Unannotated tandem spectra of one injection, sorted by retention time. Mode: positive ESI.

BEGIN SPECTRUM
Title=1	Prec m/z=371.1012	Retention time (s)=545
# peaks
181.0572 | 3
184.8860 | 6
189.1652 | 5
207.0374 | 3
218.9789 | 6
219.2081 | 6
223.0594 | 8
247.0144 | 6
259.1463 | 6
261.0267 | 6
265.0147 | 8
266.9944 | 18
267.9981 | 15
268.9822 | 24
269.9842 | 7
270.9529 | 5
270.9742 | 5
281.0526 | 18
282.0467 | 10
283.0467 | 5
285.0092 | 100
286.0095 | 21
287.0000 | 8
299.0619 | 16
300.0607 | 14
300.3215 | 2
301.0672 | 9
303.0178 | 11
304.0172 | 7
304.7928 | 10
305.0136 | 5
327.3087 | 7
368.4363 | 8
369.4263 | 9
END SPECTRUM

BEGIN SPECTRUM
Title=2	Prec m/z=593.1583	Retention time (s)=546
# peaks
239.0915 | 45
240.0956 | 15
266.9913 | 28
267.9988 | 18
268.9884 | 11
269.9790 | 5
270.9761 | 9
281.0535 | 11
285.0086 | 100
286.0076 | 13
287.0012 | 7
299.0600 | 30
300.0680 | 8
301.0736 | 6
303.0229 | 7
308.0273 | 6
317.0787 | 6
343.9184 | 5
344.9781 | 21
351.8878 | 5
355.0705 | 43
356.0743 | 10
356.2155 | 6
357.0569 | 12
357.0839 | 10
373.0676 | 5
400.9799 | 16
418.9866 | 8
419.0207 | 6
419.9897 | 11
420.9831 | 6
427.1217 | 6
466.3600 | 6
510.1616 | 6
577.1245 | 5
591.4005 | 8
END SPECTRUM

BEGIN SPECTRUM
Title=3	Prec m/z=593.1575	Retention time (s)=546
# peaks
221.0880 | 22
223.0766 | 10
239.1014 | 39
246.1320 | 11
247.0922 | 12
267.0011 | 26
269.9829 | 14
277.2128 | 12
281.0529 | 12
284.0440 | 14
285.0122 | 70
299.0639 | 100
300.0605 | 12
303.0106 | 16
308.0577 | 11
310.3036 | 29
339.0598 | 15
344.3130 | 16
344.9735 | 18
345.9724 | 22
355.0742 | 77
356.0703 | 29
357.0675 | 21
366.8238 | 12
367.1110 | 23
368.8132 | 9
373.0785 | 15
401.9815 | 16
403.9554 | 18
411.3647 | 13
415.0598 | 9
418.9940 | 35
419.9857 | 12
465.1381 | 12
479.3319 | 8
591.3781 | 15
END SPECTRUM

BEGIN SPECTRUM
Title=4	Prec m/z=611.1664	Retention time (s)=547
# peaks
223.0672 | 43
225.0454 | 31
227.0427 | 9
258.0448 | 16
267.0079 | 53
268.9776 | 39
273.0222 | 9
283.0457 | 13
285.0116 | 77
299.0547 | 23
299.0940 | 11
300.0588 | 10
303.0180 | 18
310.8640 | 19
317.0743 | 10
339.0331 | 11
341.0171 | 13
341.0506 | 10
342.0058 | 12
355.0726 | 100
356.0685 | 20
356.8249 | 10
357.0613 | 26
357.3139 | 9
359.0262 | 62
360.0264 | 31
371.0959 | 24
373.0879 | 12
386.9440 | 13
391.2799 | 17
400.9926 | 12
429.2189 | 9
441.3091 | 16
476.2857 | 14
521.9770 | 16
591.9207 | 18
END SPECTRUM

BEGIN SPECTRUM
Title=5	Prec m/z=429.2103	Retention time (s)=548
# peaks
199.1686 | 17
200.8623 | 13
204.9645 | 25
228.0776 | 8
260.8425 | 16
273.1506 | 10
284.8219 | 18
317.0854 | 100
318.0755 | 10
368.8119 | 17
372.8048 | 9
381.3083 | 8
427.3160 | 27
429.2142 | 39
END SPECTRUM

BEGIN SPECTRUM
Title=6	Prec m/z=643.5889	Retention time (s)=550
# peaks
203.0676 | 14
204.9307 | 14
228.9988 | 8
258.8252 | 12
305.1151 | 12
330.7408 | 10
333.0096 | 14
350.8448 | 10
373.2856 | 9
387.7979 | 8
389.2882 | 13
391.3067 | 100
393.2830 | 12
407.2954 | 18
411.8090 | 14
436.3864 | 7
437.1870 | 16
440.9792 | 8
448.9027 | 10
481.0056 | 12
499.7868 | 11
502.1383 | 10
523.4776 | 9
524.1208 | 6
586.0233 | 12
601.4960 | 8
608.2892 | 8
626.4686 | 9
640.4152 | 12
640.9064 | 17
641.4009 | 9
641.5847 | 18
END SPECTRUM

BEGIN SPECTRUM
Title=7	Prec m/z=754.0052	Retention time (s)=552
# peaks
210.0251 | 8
253.1423 | 7
283.1946 | 9
284.0930 | 5
297.9909 | 8
308.1993 | 6
399.2326 | 8
412.8650 | 7
430.8089 | 7
464.9752 | 6
498.1392 | 8
554.3147 | 5
564.5079 | 6
565.5270 | 6
567.5322 | 5
571.4630 | 5
596.8166 | 5
599.2930 | 6
608.9849 | 12
615.5475 | 8
637.8850 | 6
675.9965 | 7
689.0206 | 4
709.0050 | 26
711.2524 | 9
711.9536 | 100
712.9595 | 36
713.2898 | 10
713.9443 | 26
714.9615 | 3
717.0455 | 5
718.3379 | 12
750.5217 | 6
751.1687 | 9
END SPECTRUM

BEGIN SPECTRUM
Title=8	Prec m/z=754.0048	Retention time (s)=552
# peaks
254.8309 | 7
285.1662 | 6
344.7563 | 4
407.9767 | 4
413.2835 | 8
415.2299 | 8
418.6975 | 3
433.2879 | 3
440.2896 | 3
466.1771 | 6
472.7534 | 6
500.2917 | 4
516.0101 | 5
519.3032 | 9
520.9567 | 7
524.5028 | 8
524.6612 | 4
562.8973 | 5
563.5082 | 8
575.4992 | 8
577.0435 | 4
581.0178 | 5
584.9291 | 6
675.9853 | 6
707.9930 | 4
710.3765 | 7
711.9572 | 100
712.0504 | 9
712.9584 | 17
713.9631 | 39
714.9559 | 7
715.9825 | 5
717.3457 | 5
751.4717 | 6
751.5551 | 3
751.6831 | 3
END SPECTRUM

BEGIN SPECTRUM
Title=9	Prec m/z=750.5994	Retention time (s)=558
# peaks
301.1417 | 16
302.1384 | 2
413.2664 | 100
414.2705 | 28
415.2646 | 5
431.2820 | 2
711.9478 | 10
END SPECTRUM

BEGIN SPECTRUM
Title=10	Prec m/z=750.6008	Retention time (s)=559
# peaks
191.9528 | 4
198.9716 | 4
202.0354 | 3
206.1557 | 3
229.1088 | 6
288.0869 | 5
297.8188 | 5
301.1336 | 5
337.9335 | 5
345.0113 | 5
359.0224 | 3
359.2225 | 3
360.0720 | 3
360.3289 | 3
383.1189 | 4
411.4806 | 4
413.2665 | 100
413.3301 | 7
414.2658 | 43
420.7303 | 4
448.2983 | 3
466.9782 | 4
468.9846 | 3
516.8926 | 3
563.5090 | 4
579.9388 | 3
591.4884 | 3
600.9540 | 4
602.7230 | 4
617.4986 | 4
669.4308 | 4
707.9895 | 6
711.7914 | 4
711.9626 | 27
715.4283 | 3
747.5026 | 5
END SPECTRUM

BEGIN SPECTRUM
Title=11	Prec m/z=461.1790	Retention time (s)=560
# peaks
224.0678 | 6
239.0917 | 6
266.9943 | 28
267.9995 | 17
268.9782 | 38
281.0428 | 5
283.0298 | 3
285.0086 | 100
286.0106 | 10
286.7278 | 6
287.0066 | 22
299.0681 | 5
303.0246 | 34
304.0184 | 14
324.7980 | 7
342.9894 | 6
346.2590 | 4
355.0686 | 15
356.0748 | 8
373.0804 | 9
386.9158 | 3
461.1838 | 6
END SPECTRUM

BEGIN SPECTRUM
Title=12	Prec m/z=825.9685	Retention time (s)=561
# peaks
185.0180 | 3
188.9113 | 7
316.1727 | 8
323.1139 | 8
326.1618 | 6
361.3199 | 5
379.2909 | 6
384.8822 | 5
390.0895 | 6
402.7279 | 7
448.4273 | 8
459.0993 | 3
470.9911 | 5
472.2517 | 3
489.8947 | 7
493.1781 | 4
536.1375 | 5
593.4261 | 4
603.5231 | 8
609.6996 | 6
613.6031 | 3
637.7046 | 3
654.4423 | 3
658.4647 | 7
673.4737 | 3
740.5062 | 8
765.4636 | 6
822.0291 | 6
822.8687 | 3
823.0154 | 5
825.9672 | 100
END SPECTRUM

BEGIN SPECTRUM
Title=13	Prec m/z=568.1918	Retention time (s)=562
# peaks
208.2003 | 16
221.0826 | 10
223.0673 | 41
225.0434 | 44
226.0403 | 13
227.0589 | 12
237.0783 | 78
238.0854 | 12
239.0726 | 12
240.1151 | 16
267.0016 | 11
281.0505 | 22
282.0498 | 12
282.2762 | 21
283.0618 | 14
285.0194 | 19
286.0127 | 17
289.2430 | 16
297.0717 | 14
299.0659 | 100
300.0567 | 33
303.0192 | 23
309.3313 | 16
310.3154 | 29
311.3104 | 13
327.3424 | 14
341.0184 | 18
342.0214 | 15
346.9774 | 36
355.0679 | 39
356.0698 | 45
359.0330 | 18
391.9393 | 11
413.2204 | 12
415.0373 | 10
424.4013 | 11
END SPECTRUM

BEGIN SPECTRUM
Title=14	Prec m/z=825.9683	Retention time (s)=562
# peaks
226.2749 | 3
244.0947 | 4
260.9194 | 6
267.0782 | 5
269.1182 | 5
297.1701 | 8
337.0419 | 6
354.0652 | 6
357.9030 | 7
368.7611 | 5
398.7239 | 5
471.2477 | 5
473.2838 | 3
491.1826 | 7
503.2291 | 4
540.1590 | 2
544.8818 | 5
547.4835 | 5
551.2266 | 4
564.9393 | 5
569.1832 | 5
580.5875 | 4
664.8671 | 3
668.9916 | 3
669.9466 | 4
672.9542 | 3
688.3535 | 4
705.4503 | 4
760.4809 | 4
806.0306 | 3
822.0137 | 17
823.5404 | 6
825.9713 | 100
END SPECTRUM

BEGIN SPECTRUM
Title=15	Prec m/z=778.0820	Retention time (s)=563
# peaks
184.0706 | 9
190.9004 | 14
218.9824 | 6
225.0466 | 6
226.9890 | 5
240.8833 | 8
241.1076 | 5
254.8142 | 5
256.9523 | 8
268.0165 | 6
285.0131 | 9
299.0631 | 9
300.0672 | 5
303.0232 | 6
318.0075 | 5
335.2476 | 5
359.0406 | 6
362.0245 | 5
415.0300 | 8
430.1238 | 5
441.2162 | 6
460.0092 | 5
477.2509 | 6
511.1778 | 6
577.5082 | 6
581.3063 | 5
603.5370 | 6
619.8942 | 6
688.0745 | 5
693.9919 | 100
694.9955 | 37
695.9873 | 8
724.7994 | 7
736.0164 | 5
736.0730 | 7
775.4994 | 7
END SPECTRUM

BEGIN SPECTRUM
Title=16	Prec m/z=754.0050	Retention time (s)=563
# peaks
245.0452 | 12
248.9742 | 7
249.1800 | 10
301.1156 | 10
313.2838 | 7
315.1919 | 5
361.0345 | 6
361.0761 | 8
371.2519 | 9
406.1632 | 10
409.7725 | 10
430.8585 | 8
467.9138 | 7
535.4781 | 7
543.9568 | 9
559.9227 | 10
593.5086 | 15
597.3491 | 7
597.4887 | 7
623.4977 | 5
634.0035 | 4
663.2977 | 9
701.4967 | 7
708.0463 | 5
711.9606 | 100
712.0324 | 16
712.9715 | 23
713.9526 | 45
END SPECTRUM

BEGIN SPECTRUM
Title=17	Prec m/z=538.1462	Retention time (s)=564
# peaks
207.0348 | 27
209.0193 | 15
212.0568 | 13
213.0935 | 13
223.0636 | 100
224.0589 | 28
225.0408 | 67
228.0376 | 8
242.8490 | 12
245.0174 | 15
253.0595 | 17
267.9995 | 9
275.7804 | 8
281.0545 | 44
282.0494 | 18
282.2800 | 41
283.2874 | 8
299.0621 | 40
299.3036 | 10
300.0610 | 21
300.3070 | 14
301.0494 | 14
359.0397 | 17
362.0241 | 10
363.1122 | 14
365.0112 | 10
400.9831 | 17
401.0127 | 19
415.0340 | 8
417.0378 | 8
418.9906 | 19
430.0958 | 14
466.8677 | 10
479.5003 | 15
535.2818 | 11
536.3401 | 13
END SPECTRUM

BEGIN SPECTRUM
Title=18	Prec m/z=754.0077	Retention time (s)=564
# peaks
226.1507 | 5
233.1703 | 9
237.2180 | 12
255.1612 | 6
261.1552 | 8
284.8267 | 10
311.9248 | 6
314.1448 | 6
320.9216 | 8
324.8207 | 8
337.1107 | 9
348.8985 | 8
367.3209 | 8
447.2977 | 7
447.9476 | 8
479.0156 | 5
489.3878 | 7
501.3568 | 5
511.0883 | 7
535.0171 | 8
537.2986 | 5
545.3667 | 9
552.4969 | 5
563.4855 | 7
563.9570 | 5
564.5002 | 7
579.9402 | 7
581.9141 | 7
655.9307 | 5
698.5074 | 6
711.9564 | 100
712.0786 | 5
712.9551 | 26
713.0046 | 8
713.9530 | 39
751.4896 | 6
END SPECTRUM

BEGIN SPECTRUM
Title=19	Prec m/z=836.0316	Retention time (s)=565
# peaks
233.1842 | 12
284.8118 | 12
319.0994 | 12
342.1983 | 10
354.0302 | 9
373.1315 | 9
396.8565 | 10
402.7332 | 10
407.2414 | 12
431.9701 | 11
447.2574 | 9
449.0295 | 9
462.7504 | 11
475.0797 | 11
481.2811 | 9
489.2013 | 11
489.2383 | 11
492.1770 | 8
508.0187 | 11
525.3408 | 12
530.0400 | 10
563.9636 | 9
571.4609 | 13
590.6254 | 12
614.9597 | 16
635.0045 | 10
695.0326 | 11
736.9341 | 13
739.4489 | 12
756.3899 | 10
808.0042 | 100
809.0003 | 17
825.3601 | 10
833.6351 | 12
833.8737 | 11
836.0279 | 87
END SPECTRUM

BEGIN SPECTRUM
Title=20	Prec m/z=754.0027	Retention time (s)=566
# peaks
184.0745 | 17
325.2803 | 15
332.2115 | 19
337.1367 | 11
341.1590 | 9
345.2314 | 11
347.1033 | 9
347.9490 | 14
373.9810 | 16
374.9906 | 13
385.1461 | 12
389.2524 | 11
402.7403 | 9
413.2635 | 11
427.1680 | 10
438.9152 | 13
447.3041 | 21
483.2963 | 12
487.3315 | 10
491.0491 | 10
506.3312 | 10
551.5225 | 13
563.4975 | 9
564.4765 | 11
579.9421 | 12
599.9419 | 12
603.4131 | 14
615.5735 | 12
688.0181 | 14
709.5583 | 9
711.9581 | 100
712.9659 | 10
713.9739 | 22
714.9627 | 9
717.4252 | 14
738.5382 | 13
END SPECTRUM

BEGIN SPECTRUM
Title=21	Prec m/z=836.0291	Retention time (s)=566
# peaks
225.0476 | 16
284.8303 | 11
364.9419 | 15
383.1198 | 17
400.0817 | 10
407.3028 | 11
423.0816 | 13
431.1435 | 12
433.0399 | 14
439.2077 | 13
465.1476 | 11
468.8714 | 15
477.3792 | 14
489.4254 | 13
490.0566 | 10
498.3186 | 17
519.0040 | 12
521.1335 | 9
549.4892 | 9
557.4287 | 13
570.1193 | 12
576.5059 | 16
657.5806 | 13
660.8036 | 9
680.5776 | 10
683.0906 | 10
705.4382 | 13
706.4542 | 12
757.5001 | 10
760.5847 | 16
779.0118 | 14
807.9938 | 100
808.0724 | 17
808.9982 | 24
815.4874 | 10
836.0256 | 58
END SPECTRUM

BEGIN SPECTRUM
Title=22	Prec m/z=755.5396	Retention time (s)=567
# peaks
208.9135 | 13
234.1787 | 14
256.8176 | 10
401.9931 | 10
418.9692 | 7
427.3473 | 8
434.7097 | 6
465.3423 | 11
490.9432 | 9
491.1734 | 5
545.3564 | 10
556.7751 | 6
579.5485 | 7
583.8813 | 7
586.4739 | 7
591.4705 | 7
591.9645 | 5
599.9435 | 5
603.4026 | 6
617.3597 | 8
617.5211 | 7
622.4172 | 6
642.4442 | 7
677.3752 | 8
709.5151 | 5
711.3702 | 5
711.9576 | 100
712.0388 | 8
712.9568 | 22
713.0091 | 8
713.9561 | 27
714.0169 | 9
714.9634 | 15
722.0433 | 5
733.7228 | 5
737.5516 | 6
END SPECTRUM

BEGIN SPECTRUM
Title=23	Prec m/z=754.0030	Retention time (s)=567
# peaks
233.1706 | 10
282.0211 | 6
283.0243 | 12
330.9887 | 13
351.8410 | 11
376.7469 | 9
389.2511 | 12
403.0154 | 9
429.2784 | 15
433.0556 | 12
433.2856 | 10
437.3784 | 10
466.2738 | 6
491.8660 | 10
519.9636 | 8
527.3215 | 10
536.9095 | 10
547.9067 | 7
552.4926 | 9
578.5204 | 8
579.4592 | 9
579.9408 | 8
581.9335 | 8
585.2882 | 7
592.5087 | 8
613.4796 | 11
616.7507 | 9
629.3763 | 14
652.9392 | 8
711.9510 | 100
712.9567 | 30
713.9515 | 35
716.5293 | 12
737.5018 | 17
740.6610 | 10
751.4993 | 9
END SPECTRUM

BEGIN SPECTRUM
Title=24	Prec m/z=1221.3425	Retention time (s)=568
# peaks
223.0642 | 21
224.0625 | 12
224.0758 | 13
225.0414 | 14
272.9357 | 16
287.0087 | 18
294.1906 | 11
299.0620 | 60
313.1056 | 12
338.9026 | 11
342.0382 | 16
355.0072 | 14
355.0653 | 85
356.0712 | 38
357.0771 | 35
359.0297 | 14
360.0295 | 26
361.0332 | 14
369.1261 | 14
371.0986 | 100
372.1060 | 42
400.9863 | 17
429.0844 | 53
430.0885 | 13
431.0574 | 12
432.0827 | 11
445.1168 | 34
446.1324 | 35
503.1151 | 34
505.1021 | 18
529.6818 | 13
603.5308 | 12
636.5712 | 13
821.9255 | 13
832.3699 | 13
1145.6829 | 11
END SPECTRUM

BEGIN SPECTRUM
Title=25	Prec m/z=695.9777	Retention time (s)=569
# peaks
203.1312 | 100
231.8369 | 46
233.1755 | 39
279.1015 | 37
280.8052 | 34
284.8143 | 36
318.3109 | 42
342.1920 | 26
347.0933 | 26
349.2465 | 25
406.3223 | 26
407.3689 | 37
409.3999 | 36
420.2039 | 39
430.9781 | 42
442.2285 | 24
458.2452 | 34
519.6614 | 35
523.4594 | 50
557.3537 | 32
576.5091 | 59
577.5194 | 46
579.5317 | 29
593.9089 | 43
597.5068 | 26
600.5087 | 52
608.0071 | 24
623.1547 | 41
647.6998 | 29
660.9799 | 24
675.3943 | 28
693.1561 | 23
693.4270 | 46
693.6187 | 49
693.6691 | 31
END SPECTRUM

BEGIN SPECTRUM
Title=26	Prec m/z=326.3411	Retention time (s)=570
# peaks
199.0960 | 8
201.1705 | 8
202.8496 | 7
213.1176 | 7
218.8588 | 4
250.8966 | 7
271.0336 | 7
274.7948 | 5
277.8849 | 12
280.1640 | 8
326.3390 | 100
END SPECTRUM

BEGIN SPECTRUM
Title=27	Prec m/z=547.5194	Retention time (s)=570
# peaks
192.1712 | 4
209.1973 | 2
210.1862 | 100
211.1915 | 16
212.1951 | 4
222.1980 | 2
227.2127 | 16
228.2126 | 3
233.0588 | 2
257.1510 | 2
330.9722 | 2
377.2003 | 4
390.3823 | 3
409.1983 | 3
413.8804 | 2
415.3609 | 2
421.9881 | 2
428.7191 | 3
513.4932 | 2
514.4755 | 3
529.3401 | 2
529.5096 | 3
530.4988 | 6
532.4803 | 2
END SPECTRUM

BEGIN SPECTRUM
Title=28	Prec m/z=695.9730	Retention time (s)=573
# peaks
231.1607 | 37
243.1283 | 43
267.1247 | 58
267.2585 | 36
291.2097 | 28
360.3088 | 29
386.1391 | 27
392.1248 | 29
397.8028 | 30
407.2621 | 25
418.0179 | 26
455.2670 | 23
478.0418 | 28
489.9564 | 35
533.3274 | 37
557.9552 | 28
565.5646 | 32
575.5178 | 41
577.5191 | 68
578.5229 | 58
579.5495 | 28
597.5043 | 30
598.5002 | 44
611.0280 | 23
631.9911 | 41
657.1991 | 23
692.7350 | 53
693.0460 | 39
693.1120 | 100
693.3569 | 25
693.5056 | 29
693.6154 | 75
694.1150 | 57
END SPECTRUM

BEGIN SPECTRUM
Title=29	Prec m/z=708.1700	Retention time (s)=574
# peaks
223.0642 | 5
224.0629 | 5
225.0387 | 3
225.0643 | 4
226.0580 | 3
227.0374 | 3
268.0056 | 3
269.0079 | 3
282.0558 | 2
285.0105 | 8
286.0083 | 3
287.0086 | 4
299.0651 | 9
300.0622 | 9
301.0623 | 12
302.0628 | 6
343.0153 | 6
344.0142 | 3
355.0711 | 14
356.0718 | 15
357.0678 | 25
358.0706 | 15
359.0294 | 4
359.0653 | 5
360.0271 | 9
360.0688 | 2
361.0271 | 8
362.0236 | 9
363.0247 | 3
374.1019 | 2
375.0833 | 3
430.0891 | 3
431.0850 | 3
432.0934 | 3
433.0936 | 2
708.1710 | 100
END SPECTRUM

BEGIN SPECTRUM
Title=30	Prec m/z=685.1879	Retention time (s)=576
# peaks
207.0324 | 5
223.0655 | 23
224.0646 | 4
225.0433 | 34
226.0517 | 5
239.0984 | 12
266.9992 | 15
268.9834 | 7
281.0507 | 13
285.0099 | 41
286.0105 | 9
287.0095 | 7
299.0634 | 23
300.0582 | 13
301.0627 | 10
303.0187 | 6
304.0214 | 5
341.0184 | 35
342.0216 | 9
343.0181 | 11
355.0701 | 83
356.0720 | 20
357.0714 | 6
358.0691 | 5
359.0294 | 100
360.0291 | 24
361.0247 | 22
362.0269 | 5
371.0990 | 22
373.0916 | 7
429.0871 | 28
430.0920 | 13
431.0942 | 5
445.1167 | 5
589.5100 | 7
597.9525 | 7
END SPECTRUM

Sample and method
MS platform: maXis
Sample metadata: method: C18 reversed phase, ESI, maXis Q-TOF; run type: standard
Project: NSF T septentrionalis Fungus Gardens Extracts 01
